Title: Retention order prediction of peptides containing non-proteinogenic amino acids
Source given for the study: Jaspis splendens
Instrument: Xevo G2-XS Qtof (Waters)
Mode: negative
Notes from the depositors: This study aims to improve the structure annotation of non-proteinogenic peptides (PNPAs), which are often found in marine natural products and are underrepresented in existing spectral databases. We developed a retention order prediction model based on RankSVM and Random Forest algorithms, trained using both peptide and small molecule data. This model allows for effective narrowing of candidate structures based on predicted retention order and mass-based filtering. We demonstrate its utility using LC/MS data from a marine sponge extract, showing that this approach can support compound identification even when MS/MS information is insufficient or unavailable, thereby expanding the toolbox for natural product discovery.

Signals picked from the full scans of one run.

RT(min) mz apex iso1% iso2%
3.43 373.066 4.7e2 - -
3.44 424.050 2.3e2 - -
3.44 373.059 5.5e2 22 -
3.45 323.953 3.3e2 - -
3.45 145.929 2.9e2 - -
3.45 305.901 2.6e2 - -
3.46 358.032 2.4e2 - -
3.46 181.036 3.3e2 - -
3.46 300.044 2.5e2 - -
3.46 193.019 2.4e2 - -
3.47 116.928 4.3e2 - -
3.47 424.044 3.2e2 - -
3.47 455.966 2.8e2 - -
3.47 178.028 4.8e2 - -
3.47 455.991 3.4e2 - -
3.47 483.965 3.4e2 - -
3.47 278.962 3.8e2 - -
3.47 329.069 2.7e2 - -
3.47 285.077 4.3e2 - -
3.47 134.039 3.4e2 - -
3.47 823.992 2.7e2 - -
3.48 181.049 3.8e2 - -
3.48 149.027 3.6e2 - -
3.48 484.951 3.0e2 - -
3.48 300.050 3.7e2 - -
3.48 485.959 3.1e2 - -
3.48 822.970 3.6e2 69 -
3.48 455.975 2.7e2 - -
3.48 105.035 5.1e2 - -
3.48 424.036 4.5e2 - -
3.48 483.951 4.1e2 - -
3.48 285.084 3.3e2 - -
3.48 300.043 2.5e2 - -
3.49 96.959 3.6e2 - -
3.49 824.979 3.1e2 - -
3.49 535.085 2.4e2 - -
3.49 422.059 6.0e2 - -
3.49 410.981 4.5e2 - -
3.49 480.962 3.7e2 - -
3.49 482.955 2.7e2 - -
3.49 409.993 6.8e2 - -
3.49 589.009 6.4e2 31 -
3.49 486.955 4.8e2 - -
3.49 424.043 4.7e2 - -
3.49 414.997 3.5e2 - -
3.49 232.960 2.4e2 - -
3.49 484.975 2.5e2 - -
3.49 413.978 2.5e2 - -
3.50 411.001 2.9e2 - -
3.50 484.958 2.8e2 - -
3.50 530.085 4.3e2 - -
3.50 323.959 4.0e2 - -
3.50 358.025 5.0e2 - -
3.50 278.957 3.5e2 - -
3.50 303.899 3.0e2 - -
3.51 149.024 2.7e2 - -
3.51 178.021 2.8e2 - -
3.51 424.034 3.7e2 - -
3.52 149.035 2.5e2 - -
3.52 431.107 2.4e2 - -
3.52 234.970 3.0e2 - -
3.53 136.054 2.4e2 - -
3.53 323.964 2.3e2 - -
3.53 305.898 3.5e2 - -
3.53 532.064 3.3e2 - -
3.55 431.102 3.9e2 - -
3.56 135.048 4.8e2 - -
3.56 133.027 3.4e2 - -
3.57 116.928 3.1e2 - -
3.57 135.044 5.2e2 - -
3.57 531.107 3.0e2 - -
3.58 431.108 3.3e2 - -
3.59 135.049 2.4e2 - -
3.60 394.004 2.4e2 29 -
3.61 225.010 3.5e2 - -
3.61 431.093 3.0e2 - -
3.61 573.090 3.9e2 22 -
3.61 225.004 3.3e2 - -
3.62 116.931 2.5e2 - -
3.63 146.939 2.6e2 - -
3.64 101.941 2.7e2 - -
3.65 227.005 4.8e2 - -
3.67 447.081 3.9e2 - -
3.67 530.092 2.9e2 - -
3.68 447.098 6.0e2 - -
3.69 145.929 3.4e2 - -
3.69 431.088 2.3e2 - -
3.69 101.939 4.1e2 - -
3.70 448.091 2.4e2 - -
3.70 116.928 2.5e2 - -
3.71 177.020 3.8e2 21 -
3.71 177.016 3.4e2 - -
3.71 563.141 2.9e2 33 -
3.71 447.096 3.1e2 - -
3.72 145.933 4.0e2 - -
3.73 300.055 2.5e2 - -
3.73 145.928 2.5e2 - -
3.73 563.150 3.7e2 - -
3.75 116.927 2.8e2 - -
3.75 102.948 2.4e2 - -
3.77 145.928 2.4e2 - -
3.78 227.090 2.9e2 - -
3.80 179.035 3.0e2 - -
3.81 227.094 4.8e2 - -
3.82 933.165 3.1e2 - -
3.82 477.105 2.7e2 - -
3.83 145.930 2.7e2 - -
3.83 887.158 2.7e2 - -
3.83 448.096 4.3e2 - -
3.84 116.929 2.7e2 - -
3.85 432.096 3.8e2 - -
3.85 448.089 3.4e2 - -
3.85 432.106 4.9e2 - -
3.88 145.085 2.5e2 - -
3.88 145.934 2.5e2 - -
3.88 432.097 2.9e2 - -
3.89 447.088 4.8e2 - -
3.89 563.151 4.7e2 - -
3.89 729.165 2.9e2 - -
3.89 593.161 2.4e2 - -
3.89 299.058 3.6e2 - -
3.90 422.926 2.5e2 - -
3.91 593.151 3.2e2 - -
3.91 433.082 2.9e2 26 -
3.92 577.164 6.1e2 - -
3.92 533.129 3.7e2 38 -
3.92 415.063 5.8e2 - -
3.93 563.139 5.1e2 - -
3.93 116.930 3.1e2 - -
3.93 415.069 4.7e2 - -
3.93 447.093 2.7e2 - -
3.93 593.165 4.1e2 - -
3.93 533.137 3.7e2 - -
3.94 577.162 6.5e2 - -
3.94 299.035 3.5e2 - -
3.94 533.116 2.4e2 - -
3.95 416.078 5.0e2 - -
3.95 145.935 3.1e2 - -
3.96 101.941 2.5e2 - -
3.96 417.106 4.4e2 - -
3.96 563.142 4.9e2 25 -
3.96 433.107 2.6e2 - -
3.97 545.132 2.9e2 - -
3.97 299.049 6.6e2 - -
3.97 545.121 3.4e2 31 -
3.97 545.136 3.9e2 - -
3.99 531.073 2.4e2 - -
3.99 576.033 5.8e2 - -
4.00 531.023 5.6e2 - -
4.00 457.558 2.7e2 45 -
4.00 413.088 2.4e2 - -
4.00 533.028 2.8e2 - -
4.00 576.001 2.6e2 - -
4.00 577.027 3.9e2 - -
4.00 1349.235 3.8e2 - -
4.00 889.662 2.5e2 - -
4.00 1106.214 3.1e2 - -
4.00 1322.756 2.9e2 - -
4.01 116.928 6.0e2 - -
4.01 531.034 4.3e2 - -
4.01 1538.859 2.4e2 - -
4.01 1322.782 4.6e2 29 -
4.01 1105.719 3.5e2 128 -
4.01 1728.405 6.4e2 - -
4.01 1106.706 3.7e2 - -
4.01 1296.780 3.7e2 - -
4.01 864.714 3.4e2 - -
4.01 1324.301 2.4e2 - -
4.01 1321.764 3.0e2 - -
4.01 312.072 2.8e2 - -
4.01 1323.276 2.8e2 - -
4.02 1873.125 4.6e2 30 -
4.02 1106.739 4.1e2 - -
4.02 1944.555 2.7e2 63 -
4.02 1871.830 2.4e2 - -
4.02 1298.315 4.5e2 - -
4.02 890.172 4.3e2 - -
4.02 341.060 4.3e2 - -
4.02 463.086 3.1e2 - -
4.02 1871.779 2.5e2 - -
4.02 1872.453 5.8e2 74 -
4.03 1297.852 2.7e2 - -
4.03 463.095 4.5e2 - -
4.03 413.094 3.9e2 - -
4.03 431.474 5.8e2 - -
4.03 445.076 4.6e2 - -
4.03 431.596 4.0e2 - -
4.03 861.218 3.0e2 - -
4.03 1872.838 2.7e2 - -
4.03 1513.896 2.7e2 - -
4.03 1511.328 4.9e2 - -
4.03 1872.425 4.4e2 - -
4.03 864.729 4.1e2 - -
4.03 1106.221 3.7e2 - -
4.04 1298.331 5.9e2 - -
4.04 1943.468 5.2e2 202 -
4.04 1513.872 4.4e2 - -
4.04 1729.918 3.3e2 - -
4.04 1081.757 2.5e2 - -
4.04 1872.773 5.5e2 - -
4.04 1727.455 5.4e2 - -
4.04 1081.251 4.9e2 - -
4.04 1349.240 4.7e2 - -
4.04 1873.150 3.0e2 - -
4.04 1105.742 2.8e2 - -
4.04 445.074 4.1e2 - -
4.04 1728.964 3.3e2 - -
4.04 430.091 3.3e2 - -
4.04 1298.300 3.0e2 37 -
4.04 1728.769 2.8e2 - -
4.04 1323.271 2.6e2 - -
4.04 1351.230 2.5e2 - -
4.05 1323.796 2.8e2 - -
4.05 413.087 4.4e2 - -
4.05 1872.164 2.9e2 - -
4.05 1945.466 5.8e2 - -
4.05 1322.763 5.2e2 - -
4.05 917.105 3.9e2 - -
4.05 1871.844 3.2e2 - -
4.05 435.100 2.7e2 - -
4.05 341.078 2.4e2 - -
4.05 341.065 6.8e2 - -
4.05 1943.993 5.8e2 - -
4.05 1348.224 3.9e2 - -
4.05 1538.340 3.6e2 - -
4.05 447.092 3.8e2 - -
4.05 1297.811 4.4e2 - -
4.05 1871.794 4.0e2 - -
4.06 1322.270 5.4e2 65 -
4.06 299.042 6.3e2 - -
4.06 1513.434 3.8e2 - -
4.06 1080.806 3.7e2 - -
4.06 1511.939 3.1e2 - -
4.06 1872.087 2.7e2 - -
4.06 1349.218 5.5e2 - -
4.06 1105.721 4.7e2 122 -
4.06 1348.210 3.3e2 - -
4.06 1538.822 2.5e2 - -
4.06 312.060 4.3e2 32 -
4.06 864.717 3.2e2 - -
4.06 341.074 5.5e2 - -
4.06 1321.787 2.4e2 - -
4.07 1322.789 4.7e2 - -
4.07 576.011 2.4e2 - -
4.07 1349.245 5.2e2 - -
4.07 1512.920 4.4e2 - -
4.07 1297.355 3.8e2 - -
4.07 889.663 2.8e2 - -
4.07 341.071 3.8e2 - -
4.07 1350.225 2.9e2 - -
4.07 1351.245 2.6e2 - -
4.07 457.552 3.7e2 41 -
4.07 1081.282 3.6e2 - -
4.07 1511.362 4.1e2 - -
4.07 1106.719 3.8e2 - -
4.07 431.287 2.7e2 - -
4.08 1511.338 4.6e2 - -
4.08 529.061 2.9e2 - -
4.08 311.067 4.5e2 - -
4.08 1107.233 2.4e2 - -
4.09 413.087 3.1e2 - -
4.09 532.040 2.8e2 - -
4.09 457.564 3.2e2 - -
4.09 358.029 2.9e2 - -
4.09 657.186 4.8e2 - -
4.09 821.193 3.6e2 - -
4.09 458.063 3.5e2 - -
4.09 819.193 3.5e2 - -
4.09 1295.331 3.2e2 - -
4.10 577.026 5.8e2 - -
4.10 457.554 5.4e2 63 -
4.10 545.135 3.0e2 - -
4.10 821.206 4.2e2 - -
4.10 877.195 3.6e2 - -
4.10 916.105 5.5e2 - -
4.10 447.102 3.2e2 - -
4.11 137.023 5.5e2 - -
4.11 137.027 5.3e2 - -
4.11 530.015 4.5e2 - -
4.12 863.215 4.8e2 - -
4.12 343.085 3.7e2 - -
4.13 577.033 3.3e2 36 -
4.13 429.083 2.8e2 - -
4.14 343.079 3.2e2 - -
4.14 311.060 2.9e2 - -
4.14 463.111 4.2e2 - -
4.15 116.928 4.1e2 - -
4.15 145.931 2.6e2 - -
4.15 576.013 6.0e2 - -
4.15 463.085 3.1e2 - -
4.15 877.186 2.5e2 - -
4.16 880.218 6.0e2 - -
4.16 565.042 5.9e2 - -
4.16 463.131 2.9e2 - -
4.16 880.200 6.8e2 - -
4.16 547.025 3.6e2 - -
4.16 747.154 2.7e2 - -
4.16 909.166 3.4e2 - -
4.16 417.078 5.5e2 - -
4.16 549.035 2.6e2 - -
4.17 446.088 4.4e2 - -
4.19 547.010 4.0e2 45 -
4.19 893.172 3.4e2 - -
4.19 479.089 2.9e2 - -
4.19 880.242 3.7e2 - -
4.19 531.021 2.5e2 - -
4.19 463.067 2.4e2 - -
4.19 283.018 3.0e2 - -
4.19 565.036 4.0e2 - -
4.19 893.210 2.6e2 - -
4.20 462.074 2.6e2 - -
4.20 491.077 2.7e2 - -
4.20 446.077 3.0e2 - -
4.20 531.030 2.8e2 - -
4.20 225.002 2.5e2 - -
4.20 546.012 2.5e2 - -
4.21 461.062 2.3e2 - -
4.21 576.031 6.0e2 43 -
4.21 909.242 3.4e2 - -
4.21 446.085 2.6e2 - -
4.21 893.191 2.4e2 - -
4.22 561.035 3.4e2 - -
4.22 559.063 3.3e2 - -
4.22 579.047 3.0e2 - -
4.22 116.930 3.3e2 - -
4.22 579.038 3.9e2 - -
4.23 559.074 6.6e2 - -
4.23 946.136 4.0e2 - -
4.23 464.123 2.7e2 - -
4.23 579.058 3.8e2 - -
4.23 116.928 4.1e2 - -
4.23 559.097 2.9e2 32 -
4.23 959.200 2.4e2 - -
4.23 911.203 3.1e2 - -
4.23 497.088 2.9e2 - -
4.24 976.129 4.9e2 - -
4.24 977.169 2.7e2 - -
4.24 893.222 6.0e2 - -
4.24 909.227 5.1e2 - -
4.24 761.159 3.4e2 - -
4.24 433.106 3.7e2 - -
4.24 893.202 3.4e2 - -
4.24 761.174 2.8e2 - -
4.25 579.070 2.8e2 - -
4.25 460.105 2.5e2 - -
4.25 606.052 3.9e2 - -
4.25 563.034 2.6e2 - -
4.25 544.029 2.4e2 - -
4.25 925.249 4.8e2 - -
4.25 116.928 4.1e2 10 -
4.25 910.204 2.7e2 - -
4.25 607.037 2.6e2 - -
4.26 561.046 6.6e2 - -
4.26 976.146 3.5e2 - -
4.26 925.209 2.3e2 - -
4.26 977.130 3.1e2 - -
4.26 924.270 2.5e2 - -
4.26 560.027 2.8e2 - -
4.26 576.020 2.9e2 - -
4.27 299.054 6.8e2 - -
4.27 761.162 3.5e2 53 -
4.27 116.935 2.8e2 - -
4.27 923.206 3.0e2 - -
4.28 448.087 2.5e2 39 -
4.28 116.931 2.5e2 - -
4.29 116.925 2.8e2 - -
4.29 193.056 2.8e2 - -
4.30 299.039 4.7e2 - -
4.31 193.049 4.8e2 - -
4.31 576.023 3.1e2 - -
4.31 145.929 2.7e2 - -
4.32 116.930 4.2e2 - -
4.32 448.096 2.4e2 - -
4.32 462.121 4.2e2 - -
4.33 447.102 4.3e2 - -
4.36 169.995 3.4e2 - -
4.36 462.117 3.4e2 - -
4.36 145.932 3.3e2 - -
4.36 447.089 3.1e2 - -
4.36 116.925 3.0e2 - -
4.37 116.929 3.2e2 - -
4.37 299.042 5.2e2 - -
4.37 461.129 3.7e2 - -
4.39 224.068 3.4e2 - -
4.39 691.184 3.0e2 - -
4.40 299.061 4.0e2 - -
4.40 145.928 2.5e2 - -
4.40 432.121 5.6e2 - -
4.40 223.056 3.9e2 - -
4.40 299.047 6.8e2 - -
4.41 221.049 4.4e2 - -
4.41 433.108 2.4e2 - -
4.42 691.185 6.5e2 - -
4.42 691.208 4.6e2 - -
4.43 299.057 3.5e2 - -
4.44 447.091 3.9e2 21 -
4.45 145.934 3.3e2 - -
4.45 461.103 3.9e2 - -
4.46 343.077 3.4e2 - -
4.46 311.067 4.2e2 - -
